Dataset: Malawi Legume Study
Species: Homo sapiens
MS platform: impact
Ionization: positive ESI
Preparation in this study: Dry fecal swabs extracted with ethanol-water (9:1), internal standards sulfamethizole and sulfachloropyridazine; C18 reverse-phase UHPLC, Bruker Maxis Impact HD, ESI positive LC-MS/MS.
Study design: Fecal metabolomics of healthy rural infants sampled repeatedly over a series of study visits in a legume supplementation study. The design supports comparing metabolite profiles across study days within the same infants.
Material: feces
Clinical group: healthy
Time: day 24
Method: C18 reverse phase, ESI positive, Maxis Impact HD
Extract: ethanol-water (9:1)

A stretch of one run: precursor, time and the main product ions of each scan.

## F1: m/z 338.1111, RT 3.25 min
mz	Rel. Int.
165.073	12
201.009	20
212.977	12
218.088	10
218.938	9
223.005	12
260.102	11
273.065	12
296.357	14
302.930	10
331.219	11
334.023	12
336.177	11
338.109	100

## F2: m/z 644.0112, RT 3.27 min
mz	Rel. Int.
86.097	12
200.139	5
219.124	5
301.129	5
305.135	5
388.460	5
458.851	5
463.856	5
509.124	6
538.327	6
575.656	6
602.019	10
640.994	7
644.007	100

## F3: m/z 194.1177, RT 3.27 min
mz	Rel. Int.
116.966	7
135.042	36
152.961	6
160.988	8
165.004	5
169.960	7
173.013	6
176.023	6
194.120	100

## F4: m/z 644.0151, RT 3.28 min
mz	Rel. Int.
173.069	10
305.042	10
371.082	16
394.253	11
396.945	10
451.130	12
454.118	11
526.516	11
579.953	10
585.987	10
621.051	10
634.290	12
641.504	11
644.011	100

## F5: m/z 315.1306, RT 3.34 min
mz	Rel. Int.
103.080	10
112.051	10
149.060	100
183.046	12
199.082	12
220.963	9
231.971	10
240.037	11
255.112	14
263.068	9
269.091	13
269.129	11
287.128	9
291.104	8

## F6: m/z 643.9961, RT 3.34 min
mz	Rel. Int.
178.892	11
217.143	12
337.005	11
410.072	14
413.307	9
425.182	9
453.394	12
455.084	16
464.002	10
467.118	10
502.578	9
510.001	10
602.020	20
644.005	100

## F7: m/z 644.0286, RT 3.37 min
mz	Rel. Int.
139.080	79
261.994	85
320.017	81
372.812	74
412.227	77
512.762	100
527.207	79
553.898	81
566.785	72
577.795	81
581.166	85
584.290	85
602.015	81
641.084	77

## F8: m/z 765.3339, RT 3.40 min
mz	Rel. Int.
197.106	11
273.037	13
332.721	11
343.158	16
385.176	12
519.197	100
520.210	11
521.205	14
622.023	23
623.045	11
666.975	11
763.299	26
763.339	18
765.343	25

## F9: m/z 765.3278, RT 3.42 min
mz	Rel. Int.
130.109	11
271.012	11
343.166	30
401.716	13
451.248	14
459.210	12
519.198	100
520.201	28
540.031	12
641.253	15
642.269	13
736.626	15
763.326	22
765.338	57

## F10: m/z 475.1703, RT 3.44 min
mz	Rel. Int.
138.062	8
177.014	10
198.113	10
211.081	10
225.097	17
235.020	8
239.121	12
299.142	100
300.133	13
317.072	9
416.482	11
432.929	9
472.776	12
475.167	24

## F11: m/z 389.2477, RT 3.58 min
mz	Rel. Int.
127.075	8
209.075	8
210.893	9
215.026	8
247.083	8
253.024	8
263.089	11
277.031	8
279.148	8
327.962	10
343.215	11
386.022	10
387.240	19
389.252	100

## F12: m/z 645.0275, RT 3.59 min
mz	Rel. Int.
204.157	34
221.146	42
258.106	34
369.061	37
422.935	39
472.883	40
489.896	37
498.085	39
540.035	49
542.264	35
556.411	36
619.583	45
622.048	39
645.023	100

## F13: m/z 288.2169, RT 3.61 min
mz	Rel. Int.
85.030	53
123.069	10
137.023	8
147.042	9
177.018	8
215.065	8
216.960	11
249.032	7
250.083	9
251.018	12
269.185	9
272.251	8
286.692	11
288.221	100

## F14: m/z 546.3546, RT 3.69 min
mz	Rel. Int.
113.965	11
115.949	12
156.076	14
180.102	11
231.185	11
262.869	11
426.656	12
429.973	12
447.177	13
484.448	14
498.111	15
516.026	14
544.327	16
546.361	100

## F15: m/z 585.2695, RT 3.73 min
mz	Rel. Int.
226.942	4
267.996	4
279.145	4
343.167	100
344.174	25
369.059	4
439.230	5
462.209	5
466.242	4
475.996	5
507.752	9
559.015	4
560.115	5
573.691	4

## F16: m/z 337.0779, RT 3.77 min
mz	Rel. Int.
117.052	51
145.025	65
149.978	65
168.064	60
212.118	79
220.881	46
235.123	44
239.090	74
243.048	53
256.920	70
273.102	65
277.964	100
285.085	51
313.915	46

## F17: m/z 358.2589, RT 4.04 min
mz	Rel. Int.
83.088	45
85.032	53
95.084	51
136.050	38
137.133	81
149.061	80
155.138	49
168.176	38
201.122	38
247.212	43
271.932	49
313.131	69
323.959	46
356.260	100

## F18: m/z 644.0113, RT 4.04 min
mz	Rel. Int.
206.928	7
243.020	9
245.067	8
263.159	8
266.121	9
352.101	7
378.949	8
398.282	8
472.166	10
513.442	10
560.579	9
602.021	10
642.507	8
644.010	100

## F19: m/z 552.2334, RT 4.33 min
mz	Rel. Int.
81.075	11
249.081	12
269.105	15
282.924	12
370.186	16
396.217	14
413.233	30
431.228	23
469.670	14
493.186	21
511.197	15
529.212	100
530.215	36
531.218	19

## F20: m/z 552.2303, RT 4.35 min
mz	Rel. Int.
201.163	9
269.104	15
395.226	16
396.231	17
413.238	72
431.254	34
432.250	13
493.195	42
494.203	12
511.205	55
512.201	12
529.213	100
530.223	47
552.233	10

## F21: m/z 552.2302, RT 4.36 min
mz	Rel. Int.
331.161	5
395.226	13
396.236	7
411.220	7
413.239	29
414.246	8
431.245	6
432.259	6
493.191	22
494.204	7
511.202	20
512.217	12
529.216	100
530.222	30

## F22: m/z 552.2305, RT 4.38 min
mz	Rel. Int.
215.176	5
395.229	20
396.231	11
413.238	30
429.129	6
431.244	18
449.256	6
493.196	26
494.212	8
511.209	30
512.204	11
513.214	5
529.214	100
530.217	24

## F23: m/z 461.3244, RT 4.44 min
mz	Rel. Int.
145.107	9
147.118	14
315.103	9
323.133	9
335.082	8
410.323	11
419.123	12
420.012	8
422.805	8
425.514	9
441.285	10
450.148	8
458.811	14
461.322	100

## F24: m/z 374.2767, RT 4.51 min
mz	Rel. Int.
145.101	10
159.115	5
199.148	7
213.165	9
227.179	5
239.179	10
240.181	5
245.154	10
254.205	6
273.184	6
355.263	100
356.267	27
357.268	5
374.278	13

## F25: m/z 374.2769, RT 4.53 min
mz	Rel. Int.
145.101	5
159.116	6
185.134	6
199.148	6
213.164	8
239.179	10
245.154	8
254.204	6
337.254	7
355.263	100
356.266	27
357.269	4
374.277	12

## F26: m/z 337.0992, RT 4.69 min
mz	Rel. Int.
199.063	4
200.127	4
208.092	3
209.024	6
261.010	4
278.927	3
293.231	4
294.122	3
306.153	4
312.858	4
313.210	4
315.944	3
321.127	4
337.102	100

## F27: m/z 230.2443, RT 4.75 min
mz	Rel. Int.
162.994	6
170.959	7
180.073	10
185.090	8
191.047	6
192.991	7
193.121	6
200.051	9
202.925	5
205.003	10
207.051	7
224.902	6
230.248	100

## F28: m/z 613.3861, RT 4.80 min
mz	Rel. Int.
127.112	11
141.019	21
159.029	19
177.038	9
195.053	10
365.322	25
383.330	100
384.340	39
385.332	9
401.340	20
431.215	11
431.250	10
511.220	18
559.358	18

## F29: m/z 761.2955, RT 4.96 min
mz	Rel. Int.
148.989	10
265.127	12
271.121	13
286.151	12
299.101	13
299.139	100
300.138	35
475.108	11
475.176	87
476.178	31
561.017	11
583.248	13
688.864	10
718.130	10

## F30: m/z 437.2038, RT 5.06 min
mz	Rel. Int.
99.986	86
215.009	70
243.039	67
249.069	67
281.877	100
297.939	86
312.129	77
363.983	70
371.167	88
373.024	72
390.806	93
394.913	60
396.937	88
410.828	79

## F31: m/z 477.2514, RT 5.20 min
mz	Rel. Int.
83.021	6
200.768	6
218.102	6
381.325	6
396.235	6
413.226	16
431.240	37
432.248	17
449.153	8
449.260	100
450.262	36
451.266	6
467.274	18
468.267	6

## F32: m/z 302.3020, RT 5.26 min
mz	Rel. Int.
106.088	8
163.145	8
195.046	6
203.058	6
233.122	9
253.106	5
259.128	8
263.301	7
267.912	8
272.072	8
274.162	14
284.298	7
300.287	8
302.305	100

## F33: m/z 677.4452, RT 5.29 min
mz	Rel. Int.
128.023	9
177.014	9
300.064	11
311.130	9
368.081	11
459.386	9
560.972	11
562.334	10
583.874	9
611.431	10
622.029	10
636.762	11
653.386	9
677.446	100

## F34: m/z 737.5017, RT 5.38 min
mz	Rel. Int.
126.941	2
226.947	2
361.069	2
365.145	2
496.028	2
546.711	2
574.932	2
600.740	2
605.768	3
627.588	3
707.120	2
711.006	2
734.605	3
737.501	100

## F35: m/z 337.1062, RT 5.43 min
mz	Rel. Int.
123.066	5
158.988	4
161.017	4
163.114	4
216.023	6
267.077	5
294.908	4
296.885	5
297.179	4
327.157	5
329.159	5
331.216	6
335.207	8
337.106	100

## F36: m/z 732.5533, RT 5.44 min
mz	Rel. Int.
253.148	68
258.006	95
314.997	68
324.982	68
391.245	66
392.274	63
402.264	63
442.343	71
478.052	76
522.024	68
575.138	100
605.399	78
646.698	83
656.394	80

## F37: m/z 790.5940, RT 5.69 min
mz	Rel. Int.
167.044	52
168.035	52
175.092	42
184.072	100
233.170	56
257.016	48
351.046	42
445.272	42
482.783	42
697.470	44
737.510	50
746.073	44
768.838	53
787.681	42

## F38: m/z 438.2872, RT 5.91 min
mz	Rel. Int.
106.032	10
136.923	7
159.015	10
250.929	7
252.989	10
265.264	9
279.089	7
303.044	7
331.213	8
347.192	9
357.665	8
397.035	7
402.027	9
438.285	100

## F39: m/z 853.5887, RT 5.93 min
mz	Rel. Int.
161.138	4
184.073	9
283.281	3
337.220	3
433.142	4
452.895	5
487.587	4
698.764	4
719.348	4
765.282	4
789.049	3
802.930	3
849.513	5
853.589	100

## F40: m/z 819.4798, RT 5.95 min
mz	Rel. Int.
100.948	7
184.075	35
189.904	7
221.055	9
299.071	7
421.138	7
421.235	100
422.136	7
422.191	7
422.233	30
506.151	6
754.023	6
783.075	7
817.689	6

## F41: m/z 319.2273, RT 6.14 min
mz	Rel. Int.
135.095	9
190.089	9
204.917	7
220.041	6
229.119	12
256.007	7
261.154	7
266.960	11
272.039	7
286.157	8
293.155	7
297.906	7
301.906	7
319.223	100

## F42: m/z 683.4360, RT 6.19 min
mz	Rel. Int.
125.002	11
199.098	8
203.005	7
248.207	9
296.865	10
330.181	11
436.243	11
540.537	13
542.557	7
558.215	8
643.065	8
644.208	8
652.370	11
683.438	100

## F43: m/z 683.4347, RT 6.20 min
mz	Rel. Int.
115.966	7
299.148	6
347.100	6
358.263	6
420.843	8
512.297	7
539.516	7
587.503	7
597.325	11
609.232	6
644.010	6
659.523	7
662.957	6
683.439	100

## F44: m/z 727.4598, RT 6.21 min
mz	Rel. Int.
77.024	7
141.019	6
184.074	10
231.055	7
322.133	8
465.254	6
476.276	6
479.269	6
533.274	6
566.143	8
641.347	7
642.357	6
683.036	7
727.459	100

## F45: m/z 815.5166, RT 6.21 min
mz	Rel. Int.
125.000	17
184.074	100
185.074	8
186.069	7
232.895	8
343.883	7
452.032	7
552.330	10
552.537	7
593.257	8
786.432	10
812.572	8
813.690	18
815.515	71

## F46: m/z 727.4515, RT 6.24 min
mz	Rel. Int.
143.065	6
186.088	4
246.030	4
339.099	4
342.989	5
351.061	4
352.156	4
446.810	4
450.755	4
551.833	6
619.709	6
642.347	4
670.445	4
727.460	100

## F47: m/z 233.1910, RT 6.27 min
mz	Rel. Int.
85.100	7
130.049	6
134.015	4
149.009	9
150.973	9
167.020	8
190.095	5
198.120	11
200.776	6
201.127	10
211.208	5
217.160	8
219.126	7
233.188	100

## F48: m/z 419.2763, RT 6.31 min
mz	Rel. Int.
115.079	4
140.065	5
205.041	4
313.172	7
339.218	28
357.174	5
357.228	18
375.241	18
376.663	4
377.249	5
388.059	5
411.158	5
413.509	5
419.278	100

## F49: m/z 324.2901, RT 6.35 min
mz	Rel. Int.
81.066	11
119.085	13
128.952	9
139.110	9
140.076	10
169.195	11
190.233	15
241.220	9
254.099	9
266.883	13
283.265	13
306.280	14
307.262	17
324.286	100

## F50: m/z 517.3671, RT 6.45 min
mz	Rel. Int.
123.117	12
176.996	11
241.919	7
295.129	8
297.837	8
344.192	9
376.267	11
429.845	9
440.526	8
480.782	8
492.074	8
498.204	8
506.035	10
517.370	100

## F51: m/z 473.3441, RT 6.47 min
mz	Rel. Int.
85.025	8
161.051	8
195.031	7
196.067	8
221.174	7
263.064	6
377.100	7
383.378	8
398.264	7
407.087	9
408.170	7
423.116	11
426.996	8
473.351	100

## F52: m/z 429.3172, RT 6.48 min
mz	Rel. Int.
84.083	7
85.028	17
97.063	8
109.099	7
327.217	8
343.217	7
357.235	15
359.160	8
360.227	8
367.289	11
373.228	25
426.362	12
427.353	12
429.317	100

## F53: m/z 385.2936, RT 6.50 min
mz	Rel. Int.
145.103	4
159.129	11
167.867	5
192.014	9
203.972	7
226.977	6
258.919	5
355.205	5
356.133	6
361.244	5
385.291	100

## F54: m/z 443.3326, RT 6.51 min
mz	Rel. Int.
142.935	7
165.090	12
181.979	5
195.073	5
324.954	6
338.216	6
351.910	7
353.187	6
358.134	8
373.366	5
384.113	8
426.311	6
436.740	7
443.338	100

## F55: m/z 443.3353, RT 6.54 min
mz	Rel. Int.
81.075	9
99.079	9
121.064	7
128.970	10
145.004	14
155.006	8
159.052	8
190.153	9
199.026	8
260.988	11
366.892	9
371.126	11
429.355	9
443.341	100

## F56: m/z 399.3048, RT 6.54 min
mz	Rel. Int.
84.960	6
85.031	8
133.972	10
144.103	9
153.175	6
162.114	7
183.100	6
271.108	6
310.306	6
330.188	6
344.812	6
366.996	5
386.355	7
399.309	100

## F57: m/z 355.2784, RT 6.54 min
mz	Rel. Int.
117.067	42
119.089	40
132.999	42
164.032	42
184.073	42
265.139	40
288.925	45
295.137	45
319.261	50
331.305	100
332.135	82
335.177	67
337.261	52
338.333	77

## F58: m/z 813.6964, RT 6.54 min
mz	Rel. Int.
159.091	5
184.072	100
185.076	14
193.088	5
229.009	5
264.263	6
327.736	5
366.138	6
433.324	5
516.514	5
584.981	5
622.883	5
810.241	5
812.046	7

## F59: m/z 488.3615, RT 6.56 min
mz	Rel. Int.
132.963	16
208.844	16
242.958	17
248.097	17
369.097	18
372.337	16
398.015	23
433.017	41
438.202	21
454.512	17
458.813	16
470.309	17
485.278	17
488.360	100

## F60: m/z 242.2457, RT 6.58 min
mz	Rel. Int.
87.026	44
88.077	64
97.102	46
131.938	44
205.037	100
236.868	51

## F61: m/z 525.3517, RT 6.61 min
mz	Rel. Int.
88.037	5
99.986	6
127.151	6
134.998	5
269.126	6
269.224	6
341.305	33
392.271	5
422.273	11
445.792	6
464.193	6
465.208	6
495.747	7
525.351	100

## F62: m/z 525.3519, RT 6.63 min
mz	Rel. Int.
88.039	8
106.048	13
173.023	13
207.098	9
213.008	8
244.176	12
298.210	8
339.291	15
341.299	49
390.787	9
421.275	10
458.789	9
485.286	8
525.352	100

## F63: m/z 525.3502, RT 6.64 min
mz	Rel. Int.
117.094	19
240.724	7
247.091	7
341.310	31
342.312	8
344.324	7
354.299	7
355.226	7
421.275	9
509.422	17
511.509	8
522.381	7
523.349	12
525.349	100

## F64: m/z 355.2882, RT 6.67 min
mz	Rel. Int.
118.075	5
131.087	7
135.090	6
161.138	9
183.983	8
220.934	8
245.222	14
263.238	14
314.305	7
331.296	10
332.313	8
337.211	6
353.182	8
355.285	100

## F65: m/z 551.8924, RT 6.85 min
mz	Rel. Int.
117.090	100
134.101	43
139.079	35
175.129	42
227.117	40
233.175	61
244.170	36
371.263	40
384.328	31
418.718	33
437.282	42
526.093	53
534.822	38
549.312	64

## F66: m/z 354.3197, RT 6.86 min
mz	Rel. Int.
75.029	100
77.005	44
99.055	46
109.101	40
117.072	68
124.998	60
191.143	44
248.994	56
261.226	58
276.091	54
281.169	47
303.184	42
313.295	65
345.908	44

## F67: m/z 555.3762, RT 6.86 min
mz	Rel. Int.
113.002	19
142.938	27
155.008	19
186.105	30
227.037	19
264.927	23
337.114	24
360.006	24
375.096	20
418.284	23
509.400	22
526.534	22
544.956	21
555.374	100

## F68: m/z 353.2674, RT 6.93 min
mz	Rel. Int.
83.085	8
147.078	7
149.010	7
193.197	7
210.145	8
226.020	8
300.896	10
314.030	8
314.208	7
331.281	9
331.308	15
338.256	8
351.249	8
353.265	100

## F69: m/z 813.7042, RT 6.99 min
mz	Rel. Int.
184.072	100

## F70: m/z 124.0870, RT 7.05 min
mz	Rel. Int.
123.094	11
124.058	5
124.087	100

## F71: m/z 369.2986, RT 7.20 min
mz	Rel. Int.
83.025	9
95.045	6
139.148	6
249.149	9
256.031	5
269.937	7
319.689	9
343.840	5
359.404	7
367.274	6
369.295	100

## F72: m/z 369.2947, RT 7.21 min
mz	Rel. Int.
121.100	8
123.061	6
187.027	6
207.139	4
296.192	8
309.214	7
324.332	5
326.065	5
338.128	7
369.300	100

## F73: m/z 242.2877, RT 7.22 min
mz	Rel. Int.
85.101	6
125.095	5
145.977	4
195.078	4
200.947	4
223.147	5
224.205	4
242.285	100

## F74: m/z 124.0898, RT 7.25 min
mz	Rel. Int.
123.093	15
124.042	9
124.088	100

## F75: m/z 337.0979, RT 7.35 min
mz	Rel. Int.
85.100	89
86.897	89
121.078	71
135.007	82
168.029	86
199.143	82
226.879	57
251.061	100
303.301	79
308.912	86
321.289	82

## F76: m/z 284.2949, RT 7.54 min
mz	Rel. Int.
85.101	10
94.072	7
100.080	10
111.119	7
137.133	7
139.115	9
149.136	13
191.183	11
216.925	10
224.813	9
248.243	7
261.885	8
265.254	13
284.298	100

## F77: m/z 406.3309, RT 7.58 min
mz	Rel. Int.
83.085	8
84.040	5
184.077	13
186.075	7
211.034	5
248.269	6
264.264	9
265.268	9
328.249	6
337.052	6
339.219	6
340.228	8
361.342	8
406.336	100

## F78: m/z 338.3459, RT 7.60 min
mz	Rel. Int.
111.120	27
121.099	18
151.130	15
163.036	14
167.143	17
169.037	32
195.201	23
207.210	13
253.800	15
270.819	17
303.160	13
336.291	20
336.786	15
338.345	100

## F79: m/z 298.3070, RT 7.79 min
mz	Rel. Int.
116.106	3
171.143	4
184.887	3
203.891	4
213.101	3
219.214	4
256.177	4
256.262	34
257.270	10
262.149	3
280.183	4
288.264	4
296.222	4
298.310	100

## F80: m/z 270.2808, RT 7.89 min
mz	Rel. Int.
102.093	5
127.147	3
174.101	4
204.038	5
213.117	4
224.149	4
226.120	4
270.285	100

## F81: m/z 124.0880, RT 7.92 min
mz	Rel. Int.
115.965	3
124.087	100

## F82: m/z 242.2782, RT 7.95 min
mz	Rel. Int.
86.105	88
107.972	74
118.978	56
184.894	94
185.089	100
201.110	50

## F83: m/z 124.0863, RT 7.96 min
mz	Rel. Int.
116.970	3
124.087	100

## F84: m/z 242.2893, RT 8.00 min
mz	Rel. Int.
85.100	36
153.063	57
179.937	46
184.887	100
185.201	39
198.076	30
202.102	32
227.155	29

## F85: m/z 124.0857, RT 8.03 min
mz	Rel. Int.
83.060	4
124.088	100

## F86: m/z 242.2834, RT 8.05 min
mz	Rel. Int.
85.101	15
113.131	6
165.094	8
189.996	6
196.944	5
238.873	5
242.282	100

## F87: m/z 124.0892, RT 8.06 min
mz	Rel. Int.
115.965	5
116.979	5
124.087	100

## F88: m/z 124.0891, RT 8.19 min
mz	Rel. Int.
116.969	2
121.965	2
122.075	2
124.086	100

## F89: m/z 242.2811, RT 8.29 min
mz	Rel. Int.
82.939	4
85.099	13
184.885	8
195.980	10
242.284	100

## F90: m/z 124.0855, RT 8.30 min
mz	Rel. Int.
83.060	4
84.046	1
102.954	2
115.961	3
116.970	3
124.087	100

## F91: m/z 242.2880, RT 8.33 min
mz	Rel. Int.
85.102	70
210.878	100
213.101	76
221.900	76
225.897	73
